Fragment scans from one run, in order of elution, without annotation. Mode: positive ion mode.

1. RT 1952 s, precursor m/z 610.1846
149.045  15
221.084  29
239.095  14
266.999  5
281.051  15
285.010  31
299.062  20
344.977  6
355.070  100
400.985  11
415.037  9
418.996  8

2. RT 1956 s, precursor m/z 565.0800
371.088  100
477.306  8
505.492  9
507.189  4
529.546  6
546.495  17
547.476  27
548.459  10

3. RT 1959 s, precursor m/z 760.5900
183.979  100
281.075  11
281.959  7
283.071  9
429.162  6
430.197  5
431.086  7
503.157  7
504.343  8
505.259  16
575.514  31
715.459  69
742.543  17
743.549  4

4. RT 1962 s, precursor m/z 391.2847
113.076  31
149.003  99
166.952  23
261.019  22
279.135  100

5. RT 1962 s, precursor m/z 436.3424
98.984  41
100.112  100
129.967  5
149.023  47
166.999  7
167.035  5
180.060  5
248.972  5
251.047  12
358.018  6
360.063  6
418.382  6

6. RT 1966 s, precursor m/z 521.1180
207.002  8
223.028  34
281.029  87
297.151  28
298.959  27
461.369  20
463.288  13
475.307  29
476.423  18
485.532  10
502.534  63
503.380  100
504.255  19
505.157  13

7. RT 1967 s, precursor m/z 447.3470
99.073  20
141.043  69
148.926  5
289.035  100
307.108  32
357.139  9
384.382  5
387.203  6
391.124  15
402.355  6
429.368  28
430.445  14
431.164  62
447.347  10

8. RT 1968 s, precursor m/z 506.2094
123.122  6
155.042  12
371.208  12
376.233  6
419.377  7
443.325  21
446.295  10
448.484  8
460.293  15
461.323  100
487.486  13
488.408  35
489.393  11
490.106  20

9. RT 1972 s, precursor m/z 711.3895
521.399  6
526.462  7
551.533  8
587.522  8
593.396  6
607.390  6
626.886  9
648.549  7
649.170  5
653.481  100
666.561  7
668.878  5
675.539  5
693.674  36

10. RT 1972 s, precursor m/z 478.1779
93.092  37
100.113  100
109.102  71
126.952  39
131.937  39
163.812  40
202.953  35
229.201  41
252.868  50
445.212  49

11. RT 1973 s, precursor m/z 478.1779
113.048  6
123.087  10
141.093  6
157.097  6
371.106  17
381.249  16
397.219  6
415.265  12
418.367  20
419.403  10
420.338  6
433.228  100
460.472  55
461.354  12

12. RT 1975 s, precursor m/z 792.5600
95.086  9
124.938  6
125.000  6
142.947  5
182.990  4
184.073  100
328.318  4
399.703  4
465.237  25
509.204  22
574.066  4
607.564  5

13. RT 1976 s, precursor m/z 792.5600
605.617  17
606.643  17
607.608  100
651.561  8
774.719  5

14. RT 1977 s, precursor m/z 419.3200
85.121  14
127.086  52
149.039  17
265.139  10
275.120  100
289.197  11
293.195  38
359.246  6
363.302  4
374.406  9
375.218  4
401.370  18
402.365  5

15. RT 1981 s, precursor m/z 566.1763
195.091  16
247.101  13
370.801  14
371.978  13
395.948  14
469.444  15
493.407  21
506.572  14
507.342  31
509.344  22
521.356  33
522.228  57
548.745  33
549.442  100

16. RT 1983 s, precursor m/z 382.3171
103.049  100
175.018  62
222.186  6
325.180  5
337.232  24
346.310  4
364.301  35
365.316  18

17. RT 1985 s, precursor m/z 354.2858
103.043  100
175.023  73
266.943  8
336.311  10
337.189  32

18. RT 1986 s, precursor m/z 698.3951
184.089  45
369.131  25
507.389  23
513.376  48
552.548  21
574.627  24
600.576  89
617.593  23
635.557  99
637.325  23
638.362  41
640.668  47
654.419  21
680.602  100

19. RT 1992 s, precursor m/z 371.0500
129.061  14
147.016  11
195.007  19
241.095  17
259.170  46
294.997  12
311.004  12
328.978  100
353.059  22
355.036  49

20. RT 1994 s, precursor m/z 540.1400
283.053  6
477.424  14
495.375  12
507.084  10
521.618  7
523.015  100

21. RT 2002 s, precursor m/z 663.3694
478.271  4
551.458  5
565.417  6
587.393  5
605.343  100
607.459  54
618.494  5
645.486  22

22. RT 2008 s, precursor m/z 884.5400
699.665  25
744.623  4
797.632  100
798.553  7
866.607  16

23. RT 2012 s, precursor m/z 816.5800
183.999  11
194.988  14
629.816  5
630.812  7
631.614  100
798.471  22

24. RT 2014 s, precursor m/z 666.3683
223.052  4
271.206  7
279.115  9
335.177  10
433.155  6
453.123  9
509.186  41
565.249  12
621.311  100

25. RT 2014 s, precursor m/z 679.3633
375.422  23
429.320  17
495.020  19
533.368  18
555.615  17
605.078  39
606.481  64
616.410  49
619.377  30
621.415  27
622.218  16
644.435  28
660.506  51
661.693  100

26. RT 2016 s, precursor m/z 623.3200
147.117  10
148.120  5
189.164  3
239.047  2
244.998  8
295.110  3
296.113  3
321.030  3
377.092  6
378.095  6
433.155  32
434.158  52
435.161  17
623.318  100

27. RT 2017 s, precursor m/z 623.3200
279.122  5
351.201  6
352.223  8
377.148  11
378.140  12
433.222  68
434.198  100
435.179  28
454.179  8
509.282  6
510.266  18
511.259  7
566.341  23
567.307  12

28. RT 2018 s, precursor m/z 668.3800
280.118  4
335.178  4
435.161  5
454.126  7
455.130  6
510.189  15
511.192  27
567.254  9
622.313  14
623.317  100

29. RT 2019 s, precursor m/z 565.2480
215.067  4
271.190  11
279.087  6
335.168  19
453.111  7
509.191  100
565.241  4

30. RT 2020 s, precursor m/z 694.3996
184.079  6
502.605  6
509.481  8
551.580  37
579.575  6
595.582  7
613.546  9
620.451  6
621.328  100
622.383  20
631.637  9
649.646  10
676.615  19
677.906  6

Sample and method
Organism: Mus musculus
Acquired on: LTQ Orbitrap Velos
Preparation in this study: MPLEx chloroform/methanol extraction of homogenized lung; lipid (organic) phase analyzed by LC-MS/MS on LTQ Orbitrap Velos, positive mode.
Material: lung
Time: 1 days
Method: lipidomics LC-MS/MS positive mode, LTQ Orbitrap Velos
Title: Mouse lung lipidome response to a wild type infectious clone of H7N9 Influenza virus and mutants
